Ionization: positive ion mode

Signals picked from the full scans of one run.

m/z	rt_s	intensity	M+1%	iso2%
450.847	70	4.9e1	-	-
448.848	70	4.1e1	-	-
451.846	70	4.0e1	-	-
125.973	70	3.9e1	-	-
454.845	70	3.8e1	-	-
291.016	70	3.6e1	-	-
252.963	70	3.2e1	-	-
322.969	71	1.0e2	-	-
250.969	71	7.5e1	-	-
169.974	71	5.9e1	-	-
190.950	71	5.2e1	-	-
449.844	71	4.5e1	-	-
368.973	71	4.4e1	-	-
189.965	71	4.0e1	-	-
288.920	71	3.4e1	-	-
452.846	71	6.4e1	-	-
201.964	71	5.5e1	-	-
238.950	72	7.2e1	-	-
273.967	72	5.6e1	-	-
243.971	72	3.4e1	-	-
126.969	72	3.3e1	-	-
380.838	72	3.0e1	-	-
247.040	73	4.1e1	-	-
117.960	73	4.9e1	-	-
149.935	74	4.3e1	-	-
177.042	74	1.1e2	-	-
142.991	74	6.3e1	-	-
281.046	75	8.9e1	-	-
271.972	75	8.6e1	24	-
273.976	75	8.1e1	-	-
172.978	75	4.9e1	-	-
543.132	75	3.6e1	-	-
408.980	75	3.2e1	-	-
281.049	75	9.2e1	-	-
203.974	75	3.7e1	-	-
384.836	75	3.1e1	-	-
386.839	75	3.1e1	-	-
282.048	75	3.0e1	-	-
142.988	76	6.1e1	-	-
384.844	76	3.6e1	-	-
116.954	76	4.5e1	-	-
256.082	76	3.8e1	-	-
161.969	77	3.2e1	-	-
114.957	77	9.7e1	-	-
271.968	77	7.4e1	-	-
298.085	77	3.3e1	-	-
147.942	78	6.7e1	-	-
243.970	78	4.9e1	-	-
189.035	78	3.4e1	-	-
277.031	79	1.1e2	-	-
348.067	79	1.1e2	-	-
297.080	79	8.8e1	-	-
340.999	79	6.5e1	-	-
187.984	79	3.2e1	-	-
261.054	79	4.3e1	-	-
245.974	79	3.4e1	-	-
233.971	79	3.0e1	-	-
231.975	80	5.0e1	-	-
125.970	80	3.6e1	-	-
236.949	80	3.5e1	-	-
169.034	80	6.9e1	-	-
203.971	81	3.2e1	-	-
182.964	82	7.9e1	-	-
142.992	82	6.5e1	-	-
308.977	82	5.3e1	-	-
273.967	82	3.1e1	-	-
382.838	83	4.1e1	-	-
146.956	83	3.1e1	-	-
133.032	83	4.3e1	-	-
384.844	83	3.9e1	-	-
188.976	83	3.4e1	-	-
138.973	83	3.4e1	-	-
201.970	84	4.9e1	-	-
140.952	84	4.3e1	-	-
223.063	84	3.5e1	-	-
150.058	85	6.9e1	-	-
128.951	85	5.3e1	-	-
125.964	85	4.1e1	-	-
147.933	85	3.9e1	-	-
263.013	85	3.5e1	-	-
142.990	85	7.8e1	-	-
133.035	85	3.8e1	-	-
340.079	86	7.8e1	-	-
103.964	86	3.1e1	-	-
116.954	86	4.5e1	-	-
380.841	86	3.6e1	-	-
287.976	87	3.1e1	-	-
233.058	87	5.6e1	-	-
129.019	87	3.3e1	-	-
147.952	87	3.1e1	-	-
159.965	88	3.0e1	-	-
188.978	88	3.2e1	-	-
482.107	89	1.0e2	-	-
123.055	89	5.8e1	-	-
440.984	89	3.8e1	-	-
289.980	89	1.1e2	-	-
294.958	89	5.3e1	-	-
287.969	89	4.2e1	-	-
137.963	89	3.4e1	-	-
384.837	89	3.0e1	-	-
